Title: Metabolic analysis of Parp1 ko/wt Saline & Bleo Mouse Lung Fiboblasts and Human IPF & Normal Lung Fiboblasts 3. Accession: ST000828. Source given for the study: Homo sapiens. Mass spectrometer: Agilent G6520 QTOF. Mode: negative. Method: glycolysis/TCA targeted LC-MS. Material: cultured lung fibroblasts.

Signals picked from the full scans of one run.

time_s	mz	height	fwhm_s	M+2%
933	235.181	5.5e2	12	-
934	227.202	6.9e2	12	-
934	250.980	6.3e2	14	-
935	212.927	7.4e2	48	-
936	121.029	1.0e3	21	-
937	241.217	9.2e2	82	-
937	310.901	9.1e2	59	-
937	330.917	7.6e2	55	-
937	174.988	7.4e2	15	-
937	199.167	5.3e2	10	-
937	248.040	5.2e2	4	-
937	195.033	5.1e2	8	-
938	635.354	5.3e2	62	-
938	387.019	5.1e2	19	-
938	1031.997	4.8e2	10	-
939	785.977	6.0e2	10	-
939	136.888	4.9e2	13	-
940	311.166	5.4e2	15	-
941	197.806	8.5e2	73	-
941	366.883	6.3e2	21	-
941	192.958	6.2e2	5	-
942	279.231	5.1e2	9	-
943	305.018	9.8e2	13	-
943	989.009	4.6e2	8	-
944	161.841	6.4e2	10	-
944	433.294	6.0e2	15	-
944	195.807	5.0e2	16	-
946	311.906	5.3e2	10	-
948	136.935	6.5e2	17	-
948	171.100	5.0e2	22	-
948	255.824	4.6e2	11	-
949	325.016	8.0e2	16	-
950	248.041	6.2e2	21	-
950	195.033	5.3e2	12	-
951	882.021	7.6e2	53	-
951	1007.989	6.8e2	47	-
951	227.197	6.6e2	11	-
951	366.889	6.1e2	4	-
951	142.019	5.4e2	36	-
951	1034.985	5.2e2	25	-
951	160.840	5.2e2	7	-
951	868.001	4.6e2	28	-
952	193.054	7.0e2	19	-
952	314.905	6.4e2	14	-
953	132.994	5.3e2	11	-
954	194.907	7.6e2	12	-
954	235.181	5.9e2	17	-
955	136.892	6.7e2	8	-
956	174.987	5.8e2	13	-
957	227.201	7.5e2	24	-
957	253.218	6.3e2	9	-
957	199.168	5.3e2	15	-
957	159.845	5.3e2	11	-
957	289.908	4.8e2	23	-
959	155.947	5.9e2	8	-
959	489.278	5.6e2	12	-
960	310.903	8.6e2	4	-
962	115.074	8.2e2	8	-
962	909.050	5.4e2	58	-
962	160.842	5.1e2	8	-
962	940.004	4.5e2	8	-
963	223.020	1.0e3	8	-
963	1063.018	8.9e2	25	-
963	728.993	8.6e2	32	-
963	387.024	8.4e2	12	-
963	961.000	8.3e2	9	-
963	366.881	6.3e2	6	-
963	877.001	5.2e2	9	-
963	968.996	4.6e2	7	-
964	159.841	6.6e2	13	-
964	268.899	5.3e2	17	-
964	195.811	4.9e2	43	-
965	299.004	6.9e2	37	-
965	303.229	4.9e2	12	-
966	121.033	6.8e2	9	-
966	197.807	6.5e2	26	-
966	253.216	6.4e2	5	-
967	755.982	1.0e3	62	-
967	270.932	5.7e2	14	-
968	285.101	7.9e2	23	-
969	129.091	5.3e2	25	-
969	130.087	5.3e2	5	-
969	199.166	5.3e2	9	-
970	581.955	1.0e3	26	-
971	159.844	6.3e2	12	-
971	337.895	4.9e2	15	-
973	313.907	7.0e2	7	-
973	489.277	6.7e2	13	-
973	268.899	4.9e2	6	-
973	433.292	4.9e2	28	-
974	856.987	7.3e2	13	-
974	212.929	5.0e2	6	-
975	366.882	7.8e2	9	-
975	314.906	6.5e2	31	-
976	335.898	4.6e2	13	-
976	989.010	4.6e2	10	-
977	121.031	8.3e2	32	-
977	968.996	5.0e2	8	-
978	272.880	8.1e2	14	-
978	311.169	4.8e2	10	-
979	214.910	5.8e2	14	-
979	538.955	4.8e2	10	-
980	299.007	7.6e2	11	-
980	396.859	6.6e2	7	-
981	211.933	5.0e2	19	-
983	310.900	1.0e3	37	-
983	305.020	9.3e2	5	-
983	223.020	7.5e2	10	-
983	882.016	6.5e2	40	-
983	332.915	6.3e2	48	-
985	311.906	5.9e2	18	-
986	489.268	6.6e2	7	-
987	177.039	4.8e2	8	-
988	272.884	9.1e2	15	-
988	227.202	6.7e2	14	-
988	214.914	5.8e2	13	-
988	260.913	5.0e2	5	-
990	307.075	7.4e2	15	-
990	136.891	7.0e2	16	-
990	257.927	5.2e2	18	-
990	488.962	4.9e2	15	-
991	199.169	4.9e2	6	-
991	693.971	4.7e2	12	-
992	396.861	4.7e2	11	-
993	661.366	5.2e2	34	-
995	115.076	1.0e3	11	-
995	366.885	7.2e2	40	-
997	281.247	1.0e3	92	-
997	1005.969	1.0e3	83	-
997	223.016	9.4e2	8	-
997	197.805	5.8e2	8	-
997	1007.988	5.7e2	30	-
997	195.031	5.5e2	21	-
997	279.229	4.8e2	17	-
997	176.987	4.7e2	14	-
998	581.953	1.1e3	10	-
998	940.003	1.0e3	11	-
998	1063.022	9.2e2	16	-
998	1080.013	7.0e2	20	-
998	960.997	7.0e2	6	-
998	1177.237	6.9e2	24	-
998	142.021	6.6e2	9	-
998	257.923	6.4e2	22	-
998	897.013	6.3e2	9	-
998	253.216	6.2e2	23	-
998	887.987	6.1e2	25	-
998	221.021	5.5e2	10	-
998	994.033	5.5e2	11	-
998	503.269	4.7e2	10	-
998	707.994	4.7e2	21	-
998	337.898	4.5e2	25	-
999	299.002	8.0e2	35	-
999	270.938	4.8e2	6	-
1000	435.086	6.2e2	9	-
1001	311.907	5.3e2	17	-
1001	433.295	4.9e2	8	-
1001	116.071	4.7e2	8	-
1002	307.078	5.3e2	10	-
1002	214.912	5.1e2	14	-
1003	259.919	5.2e2	12	-
1003	313.909	4.7e2	16	-
1004	289.908	5.3e2	8	-
1005	388.967	6.3e2	10	-
1005	196.903	6.1e2	25	-
1005	290.908	5.3e2	8	-
1006	287.912	9.2e2	18	-
1006	882.026	6.2e2	5	-
1006	314.909	5.8e2	11	-
1006	396.864	5.6e2	6	-
1006	693.972	5.6e2	19	-
1007	171.135	9.6e2	13	-
1007	116.971	9.6e2	27	-
1007	388.974	5.8e2	10	-
1007	489.275	5.2e2	9	-
1008	176.045	8.6e2	88	-
1008	211.929	5.7e2	15	-
1008	350.859	4.6e2	17	-
1010	433.296	5.0e2	12	-
1010	255.824	4.6e2	15	-
1011	174.957	8.6e2	16	-
1011	208.069	6.4e2	22	-
1011	314.905	6.3e2	32	-
1012	329.029	8.4e2	6	-
1013	289.913	5.8e2	6	-
1013	984.996	4.9e2	11	-
1013	488.284	4.7e2	13	-
1014	130.087	7.4e2	41	-
1014	325.018	5.2e2	7	-
1014	211.931	4.8e2	8	-
1015	310.900	9.7e2	13	-
1015	279.228	5.2e2	11	-
1017	272.881	9.9e2	39	-
1017	281.244	7.6e2	8	-
1017	121.033	7.2e2	16	-
1017	129.091	5.8e2	18	-
1017	176.985	5.0e2	16	-
1018	197.806	6.1e2	17	-
1018	269.247	6.0e2	27	-
1018	177.037	5.3e2	28	-
1018	209.064	4.6e2	10	-
